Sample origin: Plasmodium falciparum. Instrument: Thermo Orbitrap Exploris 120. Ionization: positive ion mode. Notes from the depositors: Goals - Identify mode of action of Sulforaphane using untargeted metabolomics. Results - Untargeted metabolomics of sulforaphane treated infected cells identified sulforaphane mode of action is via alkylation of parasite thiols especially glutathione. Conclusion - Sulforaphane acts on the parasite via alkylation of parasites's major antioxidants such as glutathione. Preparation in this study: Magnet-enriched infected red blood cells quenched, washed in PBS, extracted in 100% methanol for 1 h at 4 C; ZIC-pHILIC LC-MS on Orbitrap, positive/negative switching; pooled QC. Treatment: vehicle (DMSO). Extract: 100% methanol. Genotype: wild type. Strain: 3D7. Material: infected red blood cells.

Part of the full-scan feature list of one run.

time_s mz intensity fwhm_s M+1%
869 74.096 1.7e6 10 -
869 96.928 1.6e6 5 -
869 79.719 9.3e5 27 -
869 491.801 6.4e5 31 20
869 439.221 4.7e5 28 36
869 776.613 4.1e5 31 36
869 576.700 3.5e5 34 -
869 267.129 3.3e5 26 -
869 72.081 1.2e6 7 -
869 638.701 5.0e5 36 -
869 276.832 3.3e5 21 -
869 640.699 2.8e5 36 -
870 370.754 5.4e5 37 -
870 412.193 3.8e5 38 -
870 234.840 3.5e5 20 -
871 676.657 5.2e5 33 -
871 372.752 2.6e5 33 -
872 314.788 1.7e6 35 -
872 266.135 6.0e5 27 -
872 514.700 2.5e5 32 -
873 414.744 5.0e5 37 -
873 678.655 2.8e5 30 -
873 478.742 2.4e5 33 -
873 427.203 2.4e5 25 -
873 416.742 2.3e5 32 -
874 411.189 1.7e6 43 -
875 75.502 1.5e6 5 -
875 72.081 1.1e6 8 -
875 214.647 7.6e5 10 20
875 243.981 5.2e5 37 -
875 476.744 4.6e5 34 -
875 637.357 3.6e5 39 -
875 205.155 2.4e5 15 -
879 179.630 4.6e5 5 -
879 178.873 1.7e6 12 -
880 243.158 2.8e5 11 32
881 778.612 2.3e5 28 -
882 74.096 2.0e6 5 -
883 185.128 1.6e6 6 23
883 72.081 1.3e6 11 -
883 358.247 2.5e5 9 -
885 74.096 2.0e6 5 -
887 75.502 1.6e6 13 -
889 167.089 2.4e5 64 -
890 232.040 2.9e5 23 -
890 227.168 2.6e5 31 -
891 118.123 1.4e6 14 -
891 238.155 3.2e5 16 -
893 298.814 3.7e5 13 -
893 340.249 3.3e5 11 -
895 340.246 4.5e5 23 -
897 72.081 1.4e6 24 -
897 100.112 5.7e5 40 -
897 340.273 5.0e5 36 45
897 146.165 4.8e5 69 -
897 149.128 3.5e5 125 -
897 227.183 3.2e5 74 -
898 75.502 1.6e6 9 -
898 123.055 1.1e6 57 -
898 133.133 6.8e5 99 -
898 180.105 4.3e5 34 -
898 160.901 3.7e5 13 -
898 475.873 2.9e5 19 -
899 724.570 1.6e6 42 40
899 351.251 9.4e5 24 12
899 309.166 4.5e5 27 -
899 167.089 3.0e5 8 -
900 461.139 4.0e5 9 -
901 701.494 2.2e6 28 37
901 72.044 9.9e5 19 -
901 413.790 5.1e5 39 -
901 188.176 3.1e5 85 -
901 118.123 1.7e6 12 7
901 88.076 1.2e6 36 -
901 175.144 1.1e6 8 11
901 117.139 7.3e5 81 -
901 145.133 3.9e5 38 -
901 225.132 3.7e5 120 -
901 537.137 2.3e5 8 -
902 272.233 9.1e5 59 16
902 298.187 7.8e5 11 20
902 194.084 2.5e5 11 -
902 375.240 2.5e5 153 -
903 252.163 1.3e6 8 21
903 167.089 3.1e5 13 -
904 351.752 4.4e5 21 -
905 446.323 2.2e5 44 -
906 395.215 3.2e5 28 -
906 115.123 2.5e5 62 -
907 105.104 6.3e5 14 -
907 130.086 5.9e5 12 -
907 190.157 3.8e5 7 -
909 556.443 7.1e5 12 32
912 340.246 3.1e5 19 -
912 88.112 2.7e5 29 -
913 337.899 1.4e6 7 -
913 342.855 3.9e5 8 -
914 227.169 2.5e5 16 -
914 212.088 2.3e5 8 -
915 499.405 1.1e6 51 -
915 340.249 2.5e5 11 47
918 118.086 2.3e6 4 -
918 180.105 4.3e5 22 -
918 340.273 2.6e5 11 -
919 234.077 1.1e6 14 -
919 310.075 4.6e5 14 -
920 100.112 4.7e5 45 -
920 212.089 2.4e5 14 -
921 116.071 8.1e5 7 -
922 115.087 3.3e5 7 -
925 262.888 1.0e6 11 -
925 212.089 2.3e5 24 -
926 519.814 3.7e5 7 -
926 300.265 2.9e5 47 -
927 118.086 2.2e6 5 -
927 104.071 8.7e5 17 -
927 514.858 7.9e5 6 -
927 274.959 3.5e5 9 -
928 284.870 3.0e5 14 -
929 194.084 3.1e5 52 -
930 278.862 2.7e5 13 -
932 88.076 8.8e5 6 -
932 104.071 8.6e5 6 -
937 88.076 8.7e5 9 -
938 123.055 1.0e6 22 -
938 123.040 3.5e5 157 18
944 189.134 2.7e5 5 -
946 148.116 1.1e6 11 9
946 169.095 2.2e5 11 -
947 84.081 1.1e6 14 -
947 189.135 3.3e5 7 -
948 130.086 2.4e6 11 6
948 212.089 2.5e5 32 -
949 434.199 6.9e5 10 16
952 118.086 1.8e6 15 -
952 171.113 9.7e5 13 -
952 88.076 7.4e5 11 -
953 166.089 1.9e6 12 -
954 250.051 7.4e5 37 -
959 166.089 1.8e6 5 -
963 104.071 8.6e5 8 -
964 118.086 1.9e6 7 -
966 166.089 1.9e6 6 -
967 194.084 2.2e5 11 -
968 102.055 6.8e5 50 -
968 212.089 2.9e5 25 -
969 171.113 1.3e6 15 -
969 104.071 1.0e6 8 -
969 280.121 2.4e5 40 -
970 118.086 2.3e6 6 -
970 166.089 2.1e6 8 -
970 89.071 1.5e6 107 -
974 123.055 1.2e6 17 -
980 166.089 2.1e6 10 -
980 72.081 9.6e5 24 -
981 104.071 1.1e6 5 -
984 171.113 1.6e6 12 -
985 212.088 3.7e5 15 -
986 118.086 2.4e6 12 -
986 418.291 1.4e6 89 -
986 104.071 1.2e6 7 5
986 128.071 6.2e5 117 -
987 88.076 1.0e6 18 -
988 374.237 2.1e6 152 -
988 102.055 7.2e5 19 -
992 166.089 1.9e6 6 -
994 102.055 8.8e5 4 6
994 212.090 6.3e5 11 -
994 175.113 3.2e5 11 -
994 419.295 3.1e5 74 -
994 70.065 2.4e5 9 -
995 123.055 1.4e6 22 -
995 76.076 5.8e5 51 -
995 257.150 2.7e5 94 -
996 72.081 1.1e6 19 -
996 88.076 1.1e6 8 5
997 158.092 5.5e5 19 -
997 433.310 4.4e5 106 -
998 175.114 6.2e5 10 -
998 460.338 3.0e5 88 -
998 70.065 2.3e5 5 -
999 197.101 3.1e5 18 -
1000 176.116 1.2e6 20 8
1000 130.097 6.0e5 18 -
1000 238.115 2.5e5 18 -
1001 349.231 5.8e5 12 15
1001 157.108 2.4e5 20 -
1002 462.205 6.9e5 20 -
1003 175.114 6.0e5 16 -
1003 175.125 3.4e5 11 -
1004 116.071 7.6e5 25 -
1004 597.295 2.5e5 20 -
1004 70.065 2.3e5 6 -
1005 88.076 1.1e6 10 -
1005 102.055 1.0e6 5 6
1005 177.123 3.6e5 18 -
1008 133.133 4.3e5 71 -
1008 175.123 4.0e5 21 -
1008 88.076 1.1e6 20 5
1008 70.065 2.3e5 12 -
1009 127.098 6.9e5 5 -
1009 212.086 3.0e5 9 -
1009 97.076 2.6e5 115 -
1011 212.088 6.8e5 27 -
1011 97.991 2.6e5 169 -
1011 299.712 2.2e5 77 -
1013 123.055 1.4e6 29 -
1013 301.179 3.3e5 43 -
1013 146.081 2.7e5 106 -
1016 432.307 1.7e6 176 -
1016 166.089 1.7e6 35 -
1016 72.081 1.1e6 7 -
1016 212.089 6.2e5 4 -
1017 171.113 2.2e6 41 -
1017 104.071 1.2e6 31 -
1017 128.082 4.3e5 5 -
1017 83.060 3.4e5 132 -
1019 102.055 1.1e6 15 -
1020 72.081 1.0e6 9 -
1023 104.071 1.2e6 8 -
1023 87.092 4.1e5 106 -
1024 128.082 3.2e5 4 -
1026 212.088 8.1e5 27 -
1027 239.139 7.3e5 113 -
1027 241.155 4.3e5 110 -
1030 122.081 7.9e5 15 -
1031 88.076 1.0e6 11 -
1031 238.099 4.6e5 196 -
1031 86.060 3.0e5 105 -
1031 212.106 2.7e5 8 -
1034 102.055 1.5e6 6 -
1035 104.071 1.4e6 18 -
1035 290.089 7.5e5 94 -
1037 289.093 4.3e5 98 -
1038 72.081 1.3e6 17 -
1038 88.076 1.0e6 41 5
1038 213.092 3.1e5 44 -
1038 172.116 2.3e5 92 -
1040 212.089 9.6e5 21 -
1044 100.039 2.6e5 87 -
1045 118.086 2.3e6 5 -
1045 212.102 1.1e6 55 -
1045 194.084 5.1e5 90 -
1046 186.124 5.1e5 94 -
1047 284.197 5.1e5 59 -
1048 214.099 7.7e5 81 -
1048 413.790 5.2e5 43 -
1050 166.089 1.6e6 17 -
1050 123.055 1.6e6 45 -
1050 257.153 1.4e6 63 -
1050 72.081 1.1e6 8 -
1050 76.076 6.4e5 62 -
1051 212.100 9.2e5 13 -
1051 271.144 2.6e5 48 -
1053 72.081 1.0e6 4 -
1053 212.108 2.3e5 18 -
1054 212.104 5.0e5 27 -
1055 212.089 8.3e5 17 -
1057 212.088 8.5e5 14 -
1060 102.055 1.6e6 33 -
1060 307.212 8.4e5 16 30
1060 250.051 6.9e5 41 -
1060 74.060 5.5e5 56 -
1061 526.372 5.9e5 35 32
1061 211.108 3.2e5 60 -
1062 234.077 1.2e6 59 9
1062 311.185 4.6e5 10 -
1062 392.228 2.4e5 11 -
1063 340.249 1.6e6 6 21
1063 277.180 9.7e5 7 19
1063 244.191 8.1e5 13 -
1063 459.272 5.5e5 10 -
1063 166.050 5.4e5 66 -
1063 295.190 4.6e5 5 -
1063 415.246 4.3e5 15 24
1063 268.154 4.0e5 10 -
1063 239.128 3.9e5 9 -
1063 289.249 3.6e5 9 -
1063 183.065 3.4e5 6 -
1063 356.243 3.2e5 9 -
1063 348.217 3.0e5 10 -
1063 165.055 2.6e5 6 -
1063 334.752 2.3e5 7 -
1064 226.180 2.0e6 15 -
1064 104.071 1.4e6 24 -
1064 332.207 2.7e5 8 -
1064 221.117 2.6e5 6 -
1065 412.797 6.6e5 35 44
1065 113.107 5.8e5 31 -
1065 503.298 4.2e5 13 -
1065 139.050 2.3e5 10 -
1067 223.097 1.1e6 12 17
1068 624.236 5.5e5 318 -
1068 236.164 4.0e5 10 -
1068 308.091 4.0e5 7 -
1068 420.296 3.8e5 12 -
1068 176.128 2.8e5 60 -
1069 327.008 2.0e6 11 -
1069 149.023 1.5e6 12 -
1069 324.217 1.4e6 7 -
1069 413.289 1.2e6 56 -
1069 238.180 8.9e5 11 -
1069 323.270 8.7e5 10 -
1069 228.196 8.4e5 11 -
1069 280.264 7.3e5 7 -
1069 542.395 6.8e5 12 -
1069 343.154 5.9e5 13 -
1069 272.258 5.7e5 14 -
1069 310.201 5.5e5 20 -
1069 220.133 5.4e5 10 -
1069 254.175 5.2e5 9 -
1069 300.265 4.7e5 15 -
1069 163.075 4.5e5 11 -
1069 270.243 4.2e5 15 -
1069 173.165 4.1e5 8 -
1069 360.181 4.0e5 12 -
1069 374.063 3.3e5 6 -
1069 255.232 3.3e5 6 -
1069 198.185 3.2e5 5 -
1069 227.165 3.1e5 6 -
1069 200.165 3.0e5 4 -
1069 264.254 2.7e5 5 -
1069 166.086 2.6e5 8 -
1069 250.119 2.6e5 6 -
1069 616.177 1.9e6 14 45
1069 192.138 1.8e6 14 -
1069 329.005 1.7e6 11 -
1069 428.276 1.6e6 10 20
1069 228.149 1.0e6 10 -
1069 253.191 1.0e6 8 -
1069 197.129 9.3e5 9 -
1069 290.186 8.4e5 12 -
1069 177.055 7.5e5 11 -
1069 238.144 7.1e5 24 -
1069 235.180 6.2e5 15 -
1069 296.258 5.4e5 10 -
1069 158.154 5.3e5 13 -
1069 331.002 5.2e5 12 -
1069 411.322 4.8e5 8 -
1069 353.207 4.3e5 7 -
1069 247.227 4.3e5 11 -
1069 298.249 4.1e5 8 -
1069 199.169 3.8e5 10 -
1069 227.200 3.8e5 5 -
1069 294.206 3.6e5 21 -
1069 239.175 3.2e5 6 -
1069 111.055 3.1e5 51 -
1069 298.274 3.0e5 4 -
1069 299.233 2.6e5 7 -
1069 735.573 2.3e5 5 -
1070 208.170 1.1e6 14 -
1070 223.180 5.9e5 20 -
1070 292.191 5.9e5 16 -
1070 351.251 5.0e5 16 -
1070 275.176 4.6e5 13 -
1070 160.133 2.8e5 5 -
1070 263.212 2.4e5 5 -
1071 383.218 1.4e6 21 -
1071 286.310 8.5e5 17 -
1071 229.191 7.2e5 20 -
1071 636.402 6.7e5 4 -
1071 234.185 5.9e5 16 -
1071 476.374 5.5e5 10 -
1071 210.168 4.8e5 15 -
1071 624.214 4.6e5 5 -
1071 388.212 4.2e5 8 -
1071 295.238 4.0e5 11 -
1071 658.515 3.1e5 9 -
1071 314.269 3.0e5 8 -
1071 240.232 3.0e5 9 -
1071 316.285 2.7e5 13 -
1071 448.291 2.5e5 5 -
1071 336.311 2.5e5 6 -
1072 222.149 1.2e6 12 -
1072 230.248 1.2e6 15 -
1072 616.299 7.7e5 3 -
1072 145.097 6.8e5 85 -
1072 403.233 6.6e5 14 -
1072 463.353 6.4e5 11 -
1072 227.166 6.3e5 9 -
1072 285.254 5.5e5 18 -
1072 640.905 4.3e5 7 -
1072 207.124 4.3e5 11 -
1072 288.253 4.2e5 14 -
1072 239.149 4.0e5 8 -
1072 347.233 3.8e5 7 -
1072 313.176 3.7e5 11 -
1072 372.066 3.6e5 8 -
1072 269.211 2.7e5 13 -
1073 227.168 1.4e6 9 -
1073 224.164 5.7e5 11 -
1073 703.575 4.9e5 18 -
1073 162.149 4.0e5 7 -
1073 254.248 3.7e5 7 -
1073 244.227 3.6e5 8 -
1073 297.160 3.5e5 11 -
1073 676.428 3.2e5 9 -
1073 438.369 3.0e5 12 -
1073 178.035 2.9e5 38 -
1074 350.327 5.0e5 10 -
